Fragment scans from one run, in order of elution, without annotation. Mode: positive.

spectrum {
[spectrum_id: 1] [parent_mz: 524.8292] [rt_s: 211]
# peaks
87.042, 148
89.061, 839
124.080, 141
133.085, 1000
144.080, 159
155.097, 93
166.088, 151
175.096, 113
177.111, 289
188.107, 114
199.125, 166
201.111, 81
210.117, 287
221.134, 95
239.149, 98
298.166, 103
326.124, 80
523.270, 259
}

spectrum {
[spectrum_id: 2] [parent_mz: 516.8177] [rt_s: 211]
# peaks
80.055, 130
87.042, 91
89.061, 692
102.069, 187
124.080, 97
133.086, 1000
134.088, 102
155.098, 423
177.113, 731
178.083, 66
193.058, 58
199.125, 96
221.139, 202
222.138, 93
239.150, 67
243.148, 97
283.180, 72
505.120, 60
}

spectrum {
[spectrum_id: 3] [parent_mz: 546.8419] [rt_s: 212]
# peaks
89.060, 993
133.085, 912
134.092, 94
144.075, 92
166.093, 249
177.111, 566
178.115, 82
188.102, 297
199.122, 137
210.116, 139
221.138, 297
232.129, 131
243.152, 201
252.173, 87
254.141, 110
276.156, 153
538.327, 171
545.288, 1000
}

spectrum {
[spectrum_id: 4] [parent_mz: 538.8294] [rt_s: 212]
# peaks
87.047, 71
89.060, 1000
102.067, 114
124.082, 135
131.068, 66
133.086, 806
155.100, 207
175.096, 135
177.113, 665
188.092, 65
199.126, 285
219.123, 82
221.138, 365
222.138, 72
239.143, 61
243.151, 105
283.174, 60
535.808, 59
}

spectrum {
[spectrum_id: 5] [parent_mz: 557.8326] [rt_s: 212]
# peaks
89.061, 781
133.087, 1000
166.088, 357
177.111, 556
188.102, 351
210.118, 136
221.139, 163
232.127, 244
254.147, 182
276.159, 331
298.170, 184
546.845, 236
547.344, 118
549.325, 994
549.820, 463
550.332, 194
555.354, 136
557.825, 847
}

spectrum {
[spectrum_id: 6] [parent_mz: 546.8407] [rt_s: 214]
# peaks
80.056, 151
89.061, 773
103.041, 157
124.081, 169
133.087, 1000
155.103, 229
166.090, 235
177.111, 745
188.106, 175
199.124, 251
219.123, 203
221.138, 189
232.124, 153
243.153, 195
254.138, 175
545.280, 173
545.308, 171
546.847, 185
}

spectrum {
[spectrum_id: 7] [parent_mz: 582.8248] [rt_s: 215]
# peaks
89.059, 65
131.068, 55
133.084, 179
144.079, 167
166.088, 122
177.111, 162
188.104, 125
193.049, 65
210.116, 119
254.146, 53
571.336, 147
571.832, 122
572.333, 66
579.313, 72
579.835, 268
580.336, 165
580.849, 65
582.825, 1000
}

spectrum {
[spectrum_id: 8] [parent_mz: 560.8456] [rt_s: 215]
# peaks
81.055, 96
89.061, 1000
102.069, 179
124.081, 121
133.086, 931
135.098, 116
155.095, 149
166.092, 102
177.111, 683
193.058, 96
199.129, 201
221.138, 636
239.130, 113
243.151, 212
265.160, 143
372.173, 105
503.312, 135
549.324, 149
}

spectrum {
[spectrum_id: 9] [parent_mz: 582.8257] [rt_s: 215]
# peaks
89.060, 1000
102.067, 115
124.083, 85
133.086, 589
155.098, 188
177.111, 542
199.127, 140
221.136, 124
232.129, 119
243.150, 137
265.166, 118
276.162, 107
342.700, 78
571.346, 166
571.839, 94
579.321, 88
579.846, 182
582.829, 762
}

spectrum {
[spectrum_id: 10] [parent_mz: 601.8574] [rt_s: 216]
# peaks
89.061, 1000
107.072, 181
124.077, 128
133.085, 605
144.077, 134
166.093, 128
177.113, 359
210.116, 124
221.140, 281
232.121, 113
253.136, 103
571.840, 103
593.345, 538
593.848, 410
594.344, 118
594.378, 107
599.375, 187
601.857, 647
}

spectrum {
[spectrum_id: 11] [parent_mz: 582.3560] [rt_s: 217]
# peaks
87.045, 93
89.061, 698
90.063, 88
117.090, 72
124.082, 90
131.069, 129
133.086, 1000
142.097, 48
155.100, 242
177.112, 900
186.116, 50
199.125, 341
221.138, 236
243.152, 98
265.164, 242
327.198, 50
353.213, 53
571.840, 70
}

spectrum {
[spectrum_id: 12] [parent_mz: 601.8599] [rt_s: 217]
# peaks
89.061, 565
113.068, 108
133.087, 409
166.090, 172
177.112, 596
188.103, 298
219.123, 175
221.137, 301
254.142, 121
276.151, 118
287.179, 144
320.183, 157
590.865, 301
590.905, 126
593.350, 440
593.847, 221
599.384, 136
601.854, 1000
}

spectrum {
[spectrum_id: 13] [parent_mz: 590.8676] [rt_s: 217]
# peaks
89.061, 830
102.066, 152
103.040, 179
117.090, 147
124.081, 152
133.086, 1000
166.090, 228
175.094, 145
177.112, 821
188.104, 179
199.125, 163
210.115, 168
221.136, 343
230.149, 129
232.126, 212
276.152, 294
589.317, 660
590.867, 168
}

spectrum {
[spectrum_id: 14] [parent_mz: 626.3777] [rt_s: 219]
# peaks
89.060, 71
133.086, 99
177.112, 77
199.126, 41
221.139, 74
245.938, 47
248.923, 26
476.992, 26
478.990, 26
541.009, 78
559.023, 62
615.357, 35
622.031, 62
622.961, 37
623.031, 1000
623.874, 50
624.034, 271
624.369, 38
}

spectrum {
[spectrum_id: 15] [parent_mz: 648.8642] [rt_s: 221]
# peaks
89.059, 142
117.089, 91
124.085, 54
133.085, 376
134.089, 63
177.109, 175
188.100, 73
221.140, 61
222.144, 69
237.079, 95
276.158, 78
637.388, 118
637.879, 124
638.371, 56
645.889, 417
646.390, 381
646.882, 132
648.862, 1000
}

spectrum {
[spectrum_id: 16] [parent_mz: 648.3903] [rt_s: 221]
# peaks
89.061, 988
102.069, 178
124.082, 291
133.085, 942
134.089, 259
146.094, 224
155.096, 245
177.112, 1000
199.124, 242
221.140, 506
232.132, 192
243.149, 263
637.372, 171
637.890, 175
645.364, 185
645.884, 774
646.391, 423
646.885, 293
}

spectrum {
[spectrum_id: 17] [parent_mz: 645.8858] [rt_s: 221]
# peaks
80.055, 275
87.046, 182
89.059, 377
124.081, 338
133.087, 1000
155.102, 295
177.113, 904
199.127, 255
243.157, 387
265.164, 202
287.184, 189
634.878, 261
637.371, 295
637.410, 219
637.878, 185
638.401, 292
644.017, 702
645.877, 520
}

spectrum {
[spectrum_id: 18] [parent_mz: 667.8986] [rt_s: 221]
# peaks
89.062, 228
133.087, 360
144.079, 163
168.108, 302
177.109, 212
188.107, 166
196.086, 197
254.142, 145
398.260, 148
417.250, 135
656.905, 594
657.431, 132
657.918, 277
658.596, 123
659.379, 326
659.884, 458
665.440, 197
667.899, 1000
}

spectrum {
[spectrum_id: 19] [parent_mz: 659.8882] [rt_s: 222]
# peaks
89.059, 369
133.087, 1000
134.086, 124
161.112, 148
166.090, 297
177.115, 338
210.114, 259
232.129, 117
254.141, 183
259.130, 128
276.155, 241
295.692, 217
320.188, 117
339.715, 314
419.230, 197
459.273, 203
656.351, 214
659.882, 245
}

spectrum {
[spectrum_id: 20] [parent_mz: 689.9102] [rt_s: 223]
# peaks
89.060, 863
131.069, 178
133.086, 913
144.078, 347
175.098, 183
177.113, 297
195.115, 192
221.141, 215
232.127, 237
357.251, 187
602.090, 210
679.933, 224
681.405, 342
681.905, 384
687.428, 352
687.882, 192
687.934, 607
689.907, 1000
}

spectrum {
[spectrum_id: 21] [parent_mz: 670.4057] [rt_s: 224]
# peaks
89.060, 540
102.068, 166
107.075, 120
124.081, 162
130.885, 101
133.085, 1000
155.100, 198
175.099, 122
177.112, 966
190.118, 107
199.128, 412
219.125, 122
221.140, 391
243.154, 147
266.171, 92
622.023, 105
667.894, 265
668.387, 101
}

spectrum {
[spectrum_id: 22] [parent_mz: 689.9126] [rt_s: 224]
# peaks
89.063, 192
122.066, 126
133.083, 224
144.076, 98
168.108, 105
177.112, 226
221.143, 130
239.149, 91
357.145, 96
441.755, 87
604.845, 89
622.024, 100
657.502, 105
679.373, 119
682.907, 94
687.425, 233
687.935, 119
689.921, 1000
}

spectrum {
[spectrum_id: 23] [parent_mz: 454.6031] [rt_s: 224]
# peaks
89.060, 1000
102.067, 247
124.079, 183
133.085, 712
144.077, 180
155.101, 186
175.106, 122
177.113, 518
186.085, 157
186.125, 163
210.117, 163
215.131, 172
221.133, 352
230.158, 128
233.070, 122
402.240, 142
436.224, 131
452.911, 148
}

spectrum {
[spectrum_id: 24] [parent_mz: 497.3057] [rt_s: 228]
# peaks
80.056, 167
89.061, 860
124.080, 118
131.071, 153
133.085, 1000
142.093, 111
144.077, 294
166.086, 159
177.112, 453
188.103, 287
199.126, 302
210.114, 107
215.127, 475
221.137, 181
232.125, 112
243.153, 288
276.155, 107
479.277, 98
}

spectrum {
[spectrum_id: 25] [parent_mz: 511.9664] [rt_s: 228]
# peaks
89.060, 1000
133.088, 533
144.078, 249
166.090, 320
177.111, 320
178.122, 136
188.106, 172
210.120, 115
215.126, 704
221.146, 118
232.135, 142
254.142, 172
265.140, 231
276.153, 151
278.149, 118
391.197, 157
479.293, 172
489.958, 142
}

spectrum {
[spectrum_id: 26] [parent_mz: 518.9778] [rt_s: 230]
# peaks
89.061, 744
102.069, 271
124.082, 184
131.078, 87
133.085, 1000
144.077, 184
146.091, 138
155.097, 327
166.093, 91
174.075, 87
177.112, 680
188.098, 82
199.124, 211
210.115, 173
221.138, 255
232.129, 82
305.147, 82
413.122, 82
}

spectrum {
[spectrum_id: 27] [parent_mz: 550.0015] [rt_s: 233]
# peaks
80.054, 182
87.045, 212
89.061, 862
90.065, 127
102.068, 208
124.082, 201
133.086, 1000
146.093, 214
155.098, 229
164.104, 90
168.106, 212
177.112, 700
188.102, 127
199.127, 287
219.125, 90
221.142, 190
243.151, 187
309.194, 90
}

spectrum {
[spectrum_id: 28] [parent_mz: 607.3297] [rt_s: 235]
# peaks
80.056, 23
97.064, 24
97.102, 28
133.086, 31
151.973, 24
210.118, 27
215.133, 26
216.131, 27
229.138, 29
304.157, 27
323.168, 23
380.081, 29
585.008, 27
593.320, 24
597.788, 27
604.398, 27
605.284, 35
607.330, 1000
}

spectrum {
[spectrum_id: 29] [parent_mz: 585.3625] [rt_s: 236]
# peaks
89.059, 318
103.034, 99
124.075, 113
133.084, 1000
155.099, 273
166.092, 284
177.109, 355
199.122, 203
210.120, 141
215.127, 146
221.134, 169
232.142, 101
234.080, 107
265.172, 113
276.149, 118
485.313, 110
522.153, 113
558.009, 107
}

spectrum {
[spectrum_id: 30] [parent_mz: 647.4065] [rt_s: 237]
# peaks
87.042, 83
89.059, 128
133.084, 162
185.115, 83
199.129, 99
215.126, 1000
216.130, 225
241.141, 88
259.158, 137
276.039, 90
303.177, 247
347.214, 97
558.479, 99
611.358, 180
616.345, 83
626.924, 103
644.014, 137
647.408, 411
}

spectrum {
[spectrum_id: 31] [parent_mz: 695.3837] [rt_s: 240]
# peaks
183.104, 77
185.968, 68
198.087, 77
215.126, 149
231.126, 72
248.995, 63
260.215, 72
311.955, 65
322.166, 74
345.283, 72
393.294, 122
425.061, 72
430.257, 74
507.279, 90
627.356, 70
672.684, 70
679.991, 65
695.386, 1000
}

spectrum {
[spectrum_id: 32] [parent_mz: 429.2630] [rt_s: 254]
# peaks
107.090, 209
121.093, 154
147.082, 148
147.113, 181
166.061, 198
188.774, 132
211.107, 148
235.126, 137
245.111, 143
268.195, 143
313.079, 137
337.264, 137
356.269, 247
367.169, 203
390.299, 154
411.214, 198
427.192, 412
427.247, 1000
}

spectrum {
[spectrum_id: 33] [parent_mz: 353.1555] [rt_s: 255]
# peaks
107.071, 74
108.928, 57
133.097, 62
151.020, 79
151.111, 156
195.108, 62
232.984, 91
235.132, 72
236.133, 79
292.116, 94
293.119, 111
293.133, 131
294.156, 79
307.196, 69
313.909, 69
333.162, 57
338.113, 114
353.161, 1000
}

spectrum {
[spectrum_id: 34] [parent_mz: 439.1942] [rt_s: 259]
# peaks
99.043, 71
119.088, 113
149.089, 79
187.142, 79
278.008, 61
287.094, 74
318.163, 66
359.240, 93
361.102, 69
363.181, 79
368.220, 76
379.172, 201
397.111, 248
417.155, 248
423.253, 79
436.235, 69
437.166, 64
439.199, 1000
}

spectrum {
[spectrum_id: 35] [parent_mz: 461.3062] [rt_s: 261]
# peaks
139.115, 90
143.015, 171
159.110, 73
178.072, 104
250.196, 112
269.980, 73
277.014, 196
381.146, 92
395.213, 87
397.096, 76
397.143, 129
399.152, 316
415.145, 157
416.143, 87
417.104, 118
417.159, 221
459.225, 123
461.307, 1000
}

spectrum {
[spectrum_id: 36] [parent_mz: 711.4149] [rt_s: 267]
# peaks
145.103, 89
218.054, 148
228.147, 89
250.965, 89
256.213, 80
339.247, 95
348.201, 101
409.225, 89
430.123, 83
459.195, 98
485.258, 101
564.824, 86
628.410, 92
667.969, 110
676.468, 122
680.400, 122
708.421, 116
711.420, 1000
}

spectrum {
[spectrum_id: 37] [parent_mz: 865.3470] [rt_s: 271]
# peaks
95.049, 98
146.094, 87
155.072, 147
237.079, 117
245.135, 92
265.135, 82
338.757, 84
413.132, 84
622.032, 103
698.549, 87
707.726, 87
737.290, 87
792.856, 95
804.893, 98
813.666, 130
842.434, 87
859.377, 84
865.344, 1000
}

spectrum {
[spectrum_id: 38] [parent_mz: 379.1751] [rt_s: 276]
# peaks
79.053, 158
121.101, 954
136.124, 163
138.141, 173
159.115, 229
177.125, 388
178.129, 163
213.061, 173
236.943, 163
237.148, 158
301.161, 326
302.186, 194
319.148, 1000
320.149, 255
339.195, 179
361.181, 459
377.142, 179
377.170, 352
}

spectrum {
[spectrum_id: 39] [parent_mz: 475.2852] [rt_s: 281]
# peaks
123.119, 55
133.103, 35
145.101, 62
173.097, 34
197.130, 34
200.156, 37
209.115, 34
243.124, 40
273.161, 41
359.115, 33
393.312, 45
413.171, 110
419.231, 35
431.173, 122
433.307, 36
454.203, 41
473.257, 44
475.289, 1000
}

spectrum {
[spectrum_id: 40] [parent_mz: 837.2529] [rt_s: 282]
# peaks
255.205, 98
353.810, 81
365.123, 228
383.219, 72
415.165, 81
420.185, 121
483.278, 113
493.322, 81
525.291, 90
528.924, 104
556.914, 90
609.258, 84
644.022, 147
750.230, 87
754.352, 110
759.503, 78
775.016, 95
837.265, 1000
}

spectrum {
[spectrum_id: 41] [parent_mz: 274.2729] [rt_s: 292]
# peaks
100.084, 44
102.091, 44
140.085, 71
203.024, 55
238.253, 47
239.168, 53
252.867, 40
256.265, 128
257.135, 36
258.097, 49
264.886, 33
274.276, 1000
}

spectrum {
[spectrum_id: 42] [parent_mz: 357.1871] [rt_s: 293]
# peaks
81.072, 100
82.075, 100
95.087, 87
119.088, 78
127.072, 90
133.103, 150
149.131, 81
151.115, 87
163.151, 100
193.118, 100
197.153, 84
215.181, 125
233.153, 97
268.113, 103
337.239, 106
340.286, 87
355.319, 81
357.189, 1000
}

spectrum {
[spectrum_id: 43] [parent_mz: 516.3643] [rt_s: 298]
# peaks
89.060, 38
127.112, 10
133.086, 44
171.138, 1000
172.143, 105
177.111, 19
215.166, 12
303.215, 15
375.201, 15
497.332, 159
498.335, 50
514.358, 221
516.358, 12
}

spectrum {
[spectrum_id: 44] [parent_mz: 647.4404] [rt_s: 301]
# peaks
87.045, 12
89.060, 75
133.088, 94
134.090, 13
171.138, 1000
172.142, 90
173.142, 29
177.114, 26
215.167, 13
303.217, 17
507.280, 26
629.338, 14
629.413, 123
630.410, 51
644.017, 22
647.444, 232
}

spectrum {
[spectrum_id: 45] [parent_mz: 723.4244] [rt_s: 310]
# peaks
133.085, 36
134.093, 34
158.939, 37
177.116, 59
241.202, 50
275.881, 50
325.244, 32
342.964, 34
355.260, 40
411.251, 1000
412.253, 161
413.260, 117
427.230, 40
429.260, 42
595.173, 33
603.325, 33
698.791, 34
720.435, 31
}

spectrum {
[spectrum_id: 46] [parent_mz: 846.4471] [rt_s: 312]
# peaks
83.055, 74
119.084, 387
133.084, 94
135.080, 267
136.087, 131
191.069, 88
281.137, 217
282.135, 76
415.211, 1000
416.211, 251
432.236, 117
432.273, 106
433.238, 97
435.233, 111
437.196, 613
447.267, 78
546.276, 78
843.361, 76
}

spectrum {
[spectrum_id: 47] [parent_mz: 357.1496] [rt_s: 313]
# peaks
91.059, 74
95.016, 69
137.135, 92
149.134, 99
156.102, 47
179.096, 59
185.131, 74
203.060, 99
245.156, 62
279.101, 74
297.170, 49
310.243, 67
325.193, 87
339.239, 82
355.196, 62
355.243, 45
355.270, 62
357.145, 1000
}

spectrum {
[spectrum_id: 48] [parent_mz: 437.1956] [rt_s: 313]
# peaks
131.084, 118
173.147, 108
183.015, 97
198.157, 125
207.001, 104
241.200, 90
299.005, 94
365.074, 101
369.150, 135
371.143, 128
391.148, 118
409.154, 264
412.131, 156
413.207, 118
414.157, 125
432.140, 149
435.268, 111
437.199, 1000
}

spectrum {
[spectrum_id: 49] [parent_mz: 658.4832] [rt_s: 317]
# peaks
99.078, 175
117.090, 1000
123.101, 105
157.120, 102
175.133, 420
177.102, 92
231.178, 84
233.173, 410
281.139, 86
291.216, 237
323.243, 108
328.663, 84
343.132, 275
501.217, 94
596.010, 89
599.448, 94
629.043, 113
655.337, 178
}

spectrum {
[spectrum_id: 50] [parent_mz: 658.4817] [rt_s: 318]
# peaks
99.081, 99
117.091, 1000
118.093, 139
175.133, 629
232.131, 81
233.174, 337
251.183, 137
257.190, 59
291.224, 141
349.257, 95
350.269, 59
367.267, 69
407.111, 52
407.309, 66
493.249, 53
536.329, 53
655.319, 62
658.486, 140
}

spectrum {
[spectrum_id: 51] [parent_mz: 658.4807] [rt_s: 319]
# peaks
115.073, 67
116.080, 91
117.091, 1000
133.089, 133
175.132, 547
176.136, 88
177.143, 65
185.166, 76
217.184, 90
233.175, 668
247.017, 72
276.160, 70
291.218, 110
395.118, 65
426.322, 67
609.323, 70
635.990, 67
658.477, 101
}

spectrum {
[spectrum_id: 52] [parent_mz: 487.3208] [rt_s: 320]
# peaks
96.918, 65
131.087, 73
155.138, 62
175.148, 209
181.118, 71
185.002, 69
187.151, 85
218.095, 73
233.071, 65
303.230, 85
312.258, 65
354.224, 91
419.178, 114
427.184, 65
442.163, 102
442.193, 185
485.700, 76
487.323, 1000
}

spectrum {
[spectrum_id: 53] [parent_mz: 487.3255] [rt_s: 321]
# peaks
168.085, 77
175.151, 190
193.121, 77
215.180, 79
221.118, 93
233.197, 126
247.178, 86
288.144, 77
347.065, 79
353.229, 95
365.114, 74
403.120, 120
413.248, 86
420.141, 106
437.199, 102
440.347, 83
445.276, 106
487.327, 1000
}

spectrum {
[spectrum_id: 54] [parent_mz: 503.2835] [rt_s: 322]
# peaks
89.059, 63
147.113, 51
205.115, 53
211.148, 94
233.198, 58
251.142, 62
367.210, 114
432.208, 58
435.167, 80
440.221, 54
453.141, 67
457.276, 72
458.172, 82
458.291, 67
478.041, 54
485.381, 54
501.311, 69
503.285, 1000
}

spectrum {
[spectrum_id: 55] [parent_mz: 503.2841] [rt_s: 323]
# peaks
147.115, 89
165.035, 86
175.148, 89
208.145, 71
240.946, 76
243.108, 74
247.119, 109
247.179, 89
258.986, 66
269.218, 71
307.200, 107
316.211, 89
359.294, 79
431.183, 76
456.150, 79
457.274, 160
459.172, 81
503.283, 1000
}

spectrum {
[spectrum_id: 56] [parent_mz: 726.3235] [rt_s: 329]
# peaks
137.061, 115
186.160, 132
203.223, 112
221.138, 112
225.166, 108
337.238, 412
371.161, 166
395.257, 318
413.266, 1000
414.265, 176
415.265, 125
425.223, 125
605.292, 118
635.043, 128
665.315, 223
666.314, 189
687.484, 112
703.307, 142
}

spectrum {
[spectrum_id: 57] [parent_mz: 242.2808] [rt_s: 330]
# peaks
85.100, 158
124.066, 26
175.142, 44
200.116, 51
203.225, 26
218.129, 47
225.187, 33
242.285, 1000
}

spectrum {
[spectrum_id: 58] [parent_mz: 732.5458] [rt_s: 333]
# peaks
102.068, 175
117.091, 613
133.088, 278
233.177, 217
261.197, 211
265.163, 170
276.153, 175
313.209, 263
373.227, 175
383.147, 170
431.759, 170
432.285, 170
572.253, 180
620.375, 165
706.030, 175
715.523, 201
729.306, 232
732.555, 1000
}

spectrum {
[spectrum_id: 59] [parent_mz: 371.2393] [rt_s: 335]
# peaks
105.068, 6
117.031, 9
131.090, 15
136.052, 9
140.142, 10
144.076, 13
153.091, 7
159.142, 12
177.058, 29
194.056, 11
268.139, 7
268.258, 11
272.132, 7
273.187, 9
285.112, 14
355.278, 10
369.241, 9
371.241, 1000
}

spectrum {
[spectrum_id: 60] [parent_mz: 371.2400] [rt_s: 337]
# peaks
89.060, 24
144.081, 25
145.027, 44
149.092, 33
152.060, 36
162.033, 24
177.054, 24
177.110, 27
178.063, 24
187.140, 29
189.038, 29
189.163, 27
199.167, 50
251.194, 28
267.982, 29
288.938, 28
353.953, 27
371.240, 1000
}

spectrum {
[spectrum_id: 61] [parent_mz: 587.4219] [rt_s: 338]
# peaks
89.061, 44
133.086, 62
177.110, 16
199.169, 1000
200.173, 129
331.247, 21
419.226, 12
524.258, 11
569.390, 106
570.389, 46
584.282, 22
585.284, 14
587.419, 104
}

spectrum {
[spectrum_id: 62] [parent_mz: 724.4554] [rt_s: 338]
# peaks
551.304, 27
724.454, 1000
}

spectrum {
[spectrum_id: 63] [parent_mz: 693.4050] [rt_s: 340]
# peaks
89.062, 55
95.079, 51
188.105, 60
261.128, 57
323.197, 67
349.187, 116
354.201, 58
370.187, 65
371.167, 53
446.934, 51
506.608, 58
530.306, 70
547.671, 58
603.280, 62
603.323, 58
636.395, 72
665.681, 51
693.409, 1000
}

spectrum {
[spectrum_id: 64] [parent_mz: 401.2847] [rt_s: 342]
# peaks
223.195, 56
262.266, 84
265.222, 54
283.190, 110
297.179, 54
327.022, 94
335.205, 71
365.318, 61
368.991, 77
369.281, 54
373.979, 69
377.267, 64
380.898, 87
383.334, 56
399.265, 61
399.322, 64
399.348, 82
401.286, 1000
}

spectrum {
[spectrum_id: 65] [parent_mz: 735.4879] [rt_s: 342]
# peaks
107.053, 84
107.077, 71
175.144, 79
179.078, 81
243.154, 79
291.235, 74
339.126, 84
362.229, 86
371.161, 135
385.180, 79
495.271, 86
606.385, 81
732.475, 116
732.552, 81
733.339, 118
733.386, 99
733.443, 84
735.487, 1000
}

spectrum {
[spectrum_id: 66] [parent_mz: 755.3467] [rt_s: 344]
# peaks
89.060, 111
119.083, 125
178.115, 134
454.265, 134
455.243, 108
633.327, 114
636.304, 108
693.342, 108
694.338, 174
695.305, 199
696.310, 108
732.909, 134
751.393, 197
751.475, 160
753.079, 111
753.371, 1000
753.490, 219
755.353, 854
}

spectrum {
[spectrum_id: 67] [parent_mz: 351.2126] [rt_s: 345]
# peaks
81.073, 159
95.085, 159
108.093, 306
129.012, 146
151.147, 140
152.152, 166
169.160, 178
195.121, 121
209.189, 229
214.990, 172
231.207, 146
267.197, 146
291.193, 153
293.172, 248
300.026, 204
317.291, 166
331.157, 159
351.211, 1000
}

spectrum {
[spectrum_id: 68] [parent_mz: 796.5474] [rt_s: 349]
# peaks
89.063, 27
133.085, 35
177.114, 19
261.135, 26
269.231, 20
270.156, 33
271.156, 23
449.243, 21
503.267, 33
554.109, 22
613.156, 21
709.420, 20
737.434, 21
738.362, 25
792.594, 31
793.355, 20
793.501, 32
796.549, 1000
}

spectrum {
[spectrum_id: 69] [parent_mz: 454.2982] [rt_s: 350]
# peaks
95.083, 64
99.115, 106
134.100, 60
147.114, 74
203.177, 77
216.056, 72
283.280, 83
313.273, 1000
314.273, 215
318.228, 113
339.134, 126
371.173, 64
391.204, 77
393.241, 132
436.281, 274
437.270, 79
452.225, 85
454.294, 917
}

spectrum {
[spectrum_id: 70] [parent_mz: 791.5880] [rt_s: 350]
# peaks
93.070, 216
105.069, 216
117.089, 250
120.968, 304
166.118, 216
175.135, 257
188.102, 243
233.167, 270
291.213, 236
399.827, 236
465.352, 250
677.368, 264
722.454, 250
773.572, 230
774.555, 236
788.434, 223
789.742, 223
791.599, 1000
}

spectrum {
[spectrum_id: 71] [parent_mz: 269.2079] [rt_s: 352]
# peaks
81.070, 144
109.102, 107
135.162, 79
142.957, 158
149.099, 93
149.134, 72
155.136, 58
198.006, 96
242.237, 89
269.212, 1000
}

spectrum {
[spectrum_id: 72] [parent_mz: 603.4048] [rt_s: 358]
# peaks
89.060, 106
117.964, 74
131.084, 81
133.097, 90
135.117, 74
145.100, 109
147.116, 111
149.129, 68
159.118, 142
221.137, 80
229.193, 122
289.218, 97
525.307, 68
529.295, 90
557.354, 69
600.365, 72
601.390, 143
603.411, 1000
}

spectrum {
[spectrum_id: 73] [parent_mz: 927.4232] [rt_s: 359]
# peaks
98.926, 73
147.119, 77
178.121, 73
351.132, 73
625.334, 98
627.309, 75
685.349, 128
730.429, 73
746.391, 75
747.381, 92
763.023, 90
834.897, 100
866.054, 83
867.398, 216
869.412, 103
925.351, 88
925.443, 526
927.426, 1000
}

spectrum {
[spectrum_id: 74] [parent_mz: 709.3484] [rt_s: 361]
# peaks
89.062, 365
185.128, 286
240.153, 225
297.245, 264
390.319, 253
409.239, 253
469.253, 298
469.311, 219
529.275, 230
575.101, 247
590.301, 461
618.890, 236
649.321, 798
650.326, 230
663.451, 275
706.388, 236
706.443, 241
707.421, 1000
}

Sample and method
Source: Homo sapiens
MS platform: maXis impact HD
Preparation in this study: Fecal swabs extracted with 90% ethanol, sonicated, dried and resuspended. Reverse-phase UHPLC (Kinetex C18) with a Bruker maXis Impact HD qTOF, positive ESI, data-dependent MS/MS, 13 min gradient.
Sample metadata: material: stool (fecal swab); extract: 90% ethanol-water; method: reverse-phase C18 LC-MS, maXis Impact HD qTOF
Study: American Gut Phase 1 - Metabolomics
Keywords: human, stool, fecal, metabolome
MassIVE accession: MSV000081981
